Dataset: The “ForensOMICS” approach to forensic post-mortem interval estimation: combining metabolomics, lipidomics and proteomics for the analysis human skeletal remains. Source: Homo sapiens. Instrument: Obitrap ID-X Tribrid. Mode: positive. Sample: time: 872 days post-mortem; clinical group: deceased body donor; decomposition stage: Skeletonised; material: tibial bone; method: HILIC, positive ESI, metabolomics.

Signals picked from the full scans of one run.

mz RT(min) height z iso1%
964.535 8.14 1.8e5 1 28
313.852 8.14 1.2e5 - -
546.727 8.14 1.1e5 - -
882.571 8.14 7.8e4 - -
946.561 8.14 7.1e4 - -
948.560 8.14 6.1e4 - -
696.677 8.14 6.0e4 - -
864.599 8.14 5.8e4 - -
397.814 8.14 5.6e4 - -
962.536 8.15 1.6e5 1 33
374.809 8.15 1.2e5 - -
798.611 8.15 7.9e4 - -
124.922 8.17 1.1e5 - -
862.601 8.17 7.3e4 - -
532.702 8.17 6.6e4 - -
188.070 8.18 3.4e5 - -
205.097 8.18 2.5e5 - -
526.757 8.18 2.1e5 1 6
173.460 8.18 1.9e5 - -
409.183 8.18 1.9e5 - -
281.008 8.18 1.9e5 - -
365.157 8.18 1.6e5 1 16
541.261 8.18 1.5e5 1 24
321.130 8.18 1.5e5 - -
442.796 8.18 1.4e5 - -
233.078 8.18 1.2e5 - -
778.640 8.18 1.1e5 - -
694.679 8.18 1.1e5 - -
724.435 8.18 1.1e5 - -
702.422 8.18 9.8e4 1 41
658.396 8.18 8.9e4 2 74
680.409 8.18 8.9e4 2 69
629.313 8.18 8.8e4 - -
190.912 8.18 8.7e4 - -
277.104 8.18 8.6e4 - -
636.383 8.18 8.5e4 2 86
614.370 8.18 8.4e4 2 64
673.339 8.18 7.5e4 - -
612.716 8.18 7.3e4 - -
183.053 8.18 6.9e4 - -
581.893 8.18 6.8e4 2 41
708.360 8.18 6.4e4 - -
746.448 8.18 6.3e4 2 122
780.638 8.18 6.1e4 - -
735.984 8.18 6.0e4 1 42
570.344 8.18 5.8e4 - -
790.475 8.18 5.7e4 2 69
592.358 8.18 5.6e4 - -
647.932 8.18 5.5e4 - -
358.834 8.19 6.7e4 - -
625.918 8.19 5.8e4 2 68
126.055 8.21 2.9e5 - -
274.873 8.21 2.6e5 - -
280.105 8.21 8.9e4 - -
276.871 8.21 6.2e4 - -
510.783 8.21 5.9e4 - -
242.149 8.22 7.9e4 - -
297.132 8.23 1.3e5 - -
186.112 8.25 2.0e5 1 12
203.139 8.27 1.3e5 - -
410.203 8.27 6.0e4 - -
118.086 8.28 2.2e5 1 7
186.981 8.29 5.7e4 - -
703.507 8.30 1.8e5 2 91
615.956 8.30 1.6e5 - -
444.224 8.30 1.6e5 1 21
186.123 8.30 1.4e5 - -
747.533 8.30 1.3e5 - -
791.559 8.30 9.7e4 - -
623.953 8.30 8.7e4 - -
813.573 8.30 7.9e4 1 41
689.993 8.30 7.7e4 - -
660.484 8.30 7.4e4 - -
549.917 8.30 7.1e4 2 33
753.471 8.30 5.8e4 - -
552.351 8.30 5.4e4 - -
286.176 8.31 1.8e5 1 14
593.441 8.31 1.8e5 - -
637.468 8.31 1.7e5 - -
681.995 8.31 1.3e5 2 41
726.022 8.31 1.2e5 - -
564.358 8.31 1.1e5 - -
711.505 8.31 1.0e5 - -
527.402 8.31 8.6e4 2 59
535.400 8.31 6.7e4 - -
643.406 8.31 6.3e4 - -
130.086 8.32 1.4e5 - -
117.138 8.32 1.2e5 - -
508.325 8.32 6.8e4 - -
329.145 8.32 5.4e4 - -
184.985 8.34 1.9e5 - -
117.102 8.35 6.5e4 - -
643.907 8.35 5.7e4 - -
182.057 8.36 2.2e5 - -
143.613 8.36 1.7e5 - -
141.958 8.37 6.1e5 - -
182.985 8.37 2.9e5 - -
139.988 8.37 2.7e5 - -
144.593 8.37 1.8e5 - -
186.148 8.37 1.0e5 - -
557.412 8.37 9.7e4 - -
141.983 8.37 7.8e4 - -
113.963 8.37 7.4e4 - -
284.206 8.37 6.1e4 - -
777.543 8.37 6.0e4 - -
309.178 8.38 5.4e5 1 16
166.084 8.38 4.7e5 1 9
144.590 8.38 3.0e5 - -
143.615 8.38 2.8e5 - -
681.494 8.38 2.0e5 - -
615.454 8.38 1.9e5 - -
659.983 8.38 1.5e5 - -
748.035 8.38 1.4e5 - -
667.478 8.38 1.0e5 - -
579.426 8.38 1.0e5 2 56
704.511 8.38 8.7e4 - -
792.061 8.38 8.6e4 - -
345.213 8.38 8.2e4 - -
689.491 8.38 8.1e4 - -
283.175 8.38 8.0e4 - -
645.967 8.38 7.8e4 - -
608.385 8.38 7.7e4 - -
755.530 8.38 7.6e4 2 66
505.389 8.38 7.5e4 - -
410.240 8.38 7.0e4 - -
814.074 8.38 6.8e4 - -
548.392 8.38 5.8e4 - -
327.201 8.38 5.5e4 - -
731.459 8.38 5.5e4 - -
637.467 8.39 1.9e5 2 82
549.415 8.39 1.5e5 - -
835.585 8.39 6.8e4 - -
687.432 8.39 6.7e4 - -
538.010 8.39 6.2e4 - -
261.180 8.41 1.7e5 - -
601.940 8.41 1.3e5 - -
571.930 8.41 1.1e5 - -
601.439 8.41 1.1e5 - -
173.459 8.41 9.6e4 - -
712.006 8.41 8.9e4 - -
303.883 8.41 7.9e4 - -
616.458 8.41 7.8e4 - -
726.523 8.41 7.4e4 - -
306.892 8.41 7.3e4 - -
594.444 8.41 6.4e4 - -
523.000 8.41 6.0e4 3 77
599.380 8.41 5.9e4 2 79
289.237 8.41 5.7e4 - -
665.920 8.41 5.6e4 - -
592.419 8.41 5.5e4 - -
140.068 8.43 2.6e5 1 12
725.520 8.44 1.7e5 - -
441.209 8.44 1.7e5 1 24
769.546 8.44 1.3e5 2 83
118.449 8.44 9.4e4 - -
156.042 8.44 9.4e4 - -
857.598 8.44 7.3e4 2 76
497.235 8.44 7.2e4 - -
709.444 8.44 6.0e4 2 80
463.191 8.44 5.6e4 - -
140.068 8.45 4.5e5 1 7
257.147 8.45 2.4e5 - -
132.102 8.45 2.2e5 - -
235.165 8.45 2.0e5 - -
130.086 8.45 1.9e5 - -
432.280 8.45 1.6e5 - -
520.332 8.45 1.6e5 - -
388.254 8.45 1.5e5 - -
283.162 8.45 1.2e5 - -
593.943 8.45 1.2e5 - -
791.559 8.45 1.1e5 1 39
486.292 8.45 9.4e4 - -
372.259 8.45 9.0e4 - -
652.411 8.45 8.2e4 - -
667.980 8.45 7.5e4 - -
505.891 8.45 6.7e4 - -
416.285 8.45 6.7e4 - -
513.387 8.45 6.6e4 2 52
461.251 8.45 6.6e4 - -
271.176 8.45 6.6e4 - -
527.904 8.45 6.5e4 - -
753.471 8.45 6.4e4 - -
400.182 8.45 6.4e4 - -
444.208 8.45 6.0e4 - -
581.702 8.45 5.6e4 - -
176.139 8.46 1.4e5 - -
126.055 8.48 2.9e5 - -
446.240 8.48 2.8e5 1 27
538.010 8.48 5.7e4 - -
200.114 8.50 6.3e4 - -
130.159 8.51 3.4e5 - -
659.480 8.51 2.1e5 - -
476.306 8.51 1.7e5 - -
152.070 8.51 1.6e5 1 8
571.428 8.51 1.5e5 - -
645.465 8.51 1.1e5 - -
344.228 8.51 1.1e5 - -
349.186 8.51 1.1e5 - -
748.536 8.51 7.3e4 - -
328.232 8.51 6.8e4 - -
665.418 8.51 5.9e4 - -
733.517 8.51 6.7e4 2 92
126.055 8.52 2.4e5 - -
623.452 8.52 9.6e4 1 30
696.437 8.52 5.5e4 - -
173.460 8.55 8.5e4 - -
412.255 8.56 1.2e5 - -
345.144 8.58 1.6e5 1 18
143.081 8.58 1.0e5 - -
132.076 8.60 1.4e5 - -
229.154 8.61 2.9e5 1 13
420.224 8.61 1.7e5 1 26
104.070 8.61 1.1e5 - -
442.206 8.61 8.9e4 - -
315.202 8.61 6.3e4 - -
337.184 8.61 6.0e4 - -
215.139 8.61 5.7e4 - -
386.240 8.65 1.1e5 - -
173.461 8.65 8.5e4 - -
189.123 8.66 2.2e5 1 11
303.154 8.68 3.3e5 1 11
584.339 8.68 6.5e4 - -
113.107 8.70 6.1e5 1 7
385.172 8.70 2.6e5 1 21
430.229 8.70 5.8e4 - -
130.159 8.72 3.1e5 - -
320.171 8.72 1.7e5 - -
117.138 8.72 1.1e5 - -
115.086 8.72 1.1e5 - -
241.154 8.72 9.3e4 - -
125.986 8.72 8.7e4 - -
286.089 8.72 7.1e4 - -
308.071 8.72 7.0e4 - -
173.458 8.72 6.6e4 - -
383.229 8.74 6.0e4 - -
138.055 8.79 1.2e5 - -
400.183 8.79 7.3e4 1 27
175.119 8.80 5.5e4 - -
118.086 8.82 3.6e5 - -
272.160 8.88 1.6e5 1 14
223.107 8.88 1.5e5 1 14
293.222 8.88 6.1e4 1 22
543.313 8.90 4.8e5 1 27
281.904 8.90 1.7e5 - -
417.879 8.90 1.3e5 - -
349.892 8.90 1.2e5 - -
565.295 8.90 1.2e5 - -
288.921 8.90 1.1e5 - -
216.922 8.90 1.0e5 - -
553.853 8.92 1.2e5 - -
621.840 8.92 8.7e4 - -
420.885 8.92 8.0e4 - -
757.815 8.92 8.0e4 - -
608.876 8.92 7.9e4 - -
488.872 8.92 7.9e4 - -
556.859 8.92 6.4e4 - -
624.846 8.92 6.2e4 - -
825.802 8.92 6.1e4 - -
352.897 8.92 5.8e4 - -
692.834 8.92 5.5e4 - -
299.182 8.94 2.6e5 - -
216.145 8.95 3.0e5 1 9
131.081 8.95 6.3e4 - -
804.843 8.96 6.3e5 1 12
873.332 8.96 2.4e5 1 12
941.319 8.96 2.3e5 1 13
309.153 8.96 1.8e5 - -
771.351 8.96 1.2e5 1 18
349.183 8.96 1.1e5 - -
287.182 8.96 1.1e5 - -
489.207 8.96 1.1e5 - -
481.262 8.96 1.0e5 - -
280.126 8.96 9.9e4 - -
437.236 8.96 9.5e4 - -
477.243 8.96 9.1e4 1 18
261.130 8.96 9.1e4 - -
393.210 8.96 8.6e4 - -
525.287 8.96 8.2e4 1 30
489.243 8.96 7.9e4 1 19
205.069 8.96 7.4e4 - -
560.243 8.96 7.0e4 - -
434.237 8.96 5.9e4 - -
736.856 8.97 3.3e5 1 10
975.313 8.97 2.0e5 2 126
907.326 8.98 2.2e5 2 129
839.338 8.98 2.0e5 1 23
805.345 8.98 1.7e5 1 16
173.460 8.98 1.6e5 - -
737.358 8.98 8.8e4 - -
105.037 8.98 7.6e4 - -
130.159 8.99 1.6e5 - -
217.104 8.99 1.2e5 - -
161.103 8.99 1.0e5 - -
140.068 8.99 8.7e4 - -
717.390 8.99 8.5e4 1 50
173.078 8.99 7.7e4 - -
380.191 8.99 6.8e4 - -
633.333 8.99 6.1e4 1 42
688.302 8.99 5.4e4 - -
122.063 8.99 5.4e4 - -
253.127 9.00 2.0e5 - -
350.180 9.00 1.9e5 1 14
236.100 9.00 1.7e5 - -
167.079 9.00 1.4e5 - -
305.157 9.00 7.7e4 - -
273.095 9.00 5.9e4 - -
941.820 9.01 9.1e4 - -
668.869 9.02 6.0e4 - -
173.461 9.04 1.2e5 - -
162.050 9.04 1.1e5 - -
621.841 9.04 8.6e4 - -
440.250 9.04 7.0e4 - -
298.024 9.04 5.5e4 - -
553.853 9.05 8.5e4 - -
417.879 9.06 1.1e5 1 12
118.086 9.07 4.1e5 1 6
281.904 9.07 1.6e5 - -
272.160 9.07 9.5e4 - -
130.086 9.07 6.1e4 - -
126.055 9.08 2.4e5 - -
349.892 9.08 1.1e5 - -
314.134 9.08 1.1e5 1 11
463.191 9.08 8.8e4 - -
549.917 9.08 8.1e4 - -
482.224 9.08 7.7e4 - -
704.509 9.08 6.8e4 - -
601.940 9.08 6.7e4 - -
638.470 9.08 6.3e4 - -
665.418 9.08 6.0e4 2 80
323.168 9.10 2.8e5 1 13
133.133 9.11 2.2e5 - -
301.186 9.11 1.1e5 - -
131.081 9.11 5.5e4 - -
414.235 9.12 1.3e5 1 20
645.464 9.12 1.1e5 - -
792.060 9.12 7.0e4 - -
667.979 9.12 6.9e4 - -
556.308 9.12 6.6e4 - -
740.463 9.12 6.2e4 - -
553.272 9.12 5.6e4 - -
756.031 9.12 5.6e4 - -
286.176 9.12 5.5e4 - -
132.113 9.13 7.8e4 - -
115.086 9.15 2.1e5 - -
363.235 9.15 8.4e4 - -
160.034 9.15 7.1e4 - -
273.166 9.16 2.3e5 1 14
154.095 9.16 7.8e4 - -
270.156 9.17 3.3e5 1 12
243.145 9.17 8.6e4 - -
392.191 9.18 6.5e4 - -
265.127 9.19 9.0e4 - -
226.045 9.21 2.3e5 - -
448.180 9.21 1.8e5 1 24
369.213 9.21 1.4e5 1 14
426.198 9.21 1.3e5 - -
520.285 9.21 1.2e5 1 22
343.197 9.21 1.2e5 1 18
362.020 9.21 9.7e4 - -
422.165 9.21 5.5e4 - -
165.054 9.23 1.4e5 - -
182.081 9.24 3.8e5 1 9
136.075 9.24 1.1e5 - -
324.164 9.25 1.1e5 - -
111.091 9.25 8.5e4 - -
393.954 9.25 8.4e4 - -
282.003 9.25 7.9e4 - -
400.219 9.25 6.8e4 - -
205.068 9.25 6.3e4 - -
444.245 9.25 5.9e4 - -
317.181 9.25 5.8e4 - -
325.967 9.26 1.1e5 - -
242.149 9.28 6.5e4 - -
362.180 9.30 6.3e4 - -
141.066 9.30 8.5e4 - -
657.298 9.30 7.9e4 1 28
173.459 9.30 6.7e4 - -
187.107 9.32 2.7e5 1 8
139.988 9.33 6.5e4 - -
600.334 9.33 5.3e4 1 27
184.985 9.34 8.5e4 - -
497.271 9.35 1.3e5 1 29
245.149 9.35 1.2e5 1 11
213.123 9.36 9.7e4 - -
513.229 9.37 6.4e4 1 34
214.129 9.39 1.7e5 - -
288.921 9.39 1.5e5 - -
216.922 9.39 5.9e4 - -
529.297 9.41 1.6e5 1 25
129.102 9.41 8.0e4 - -
243.145 9.41 6.8e4 - -
464.175 9.41 6.3e4 - -
442.193 9.42 2.2e5 1 18
329.181 9.42 1.3e5 1 20
472.276 9.42 9.3e4 - -
265.127 9.42 8.7e4 - -
173.459 9.42 8.1e4 - -
238.116 9.42 7.7e4 - -
426.235 9.42 7.4e4 - -
349.183 9.42 5.7e4 - -
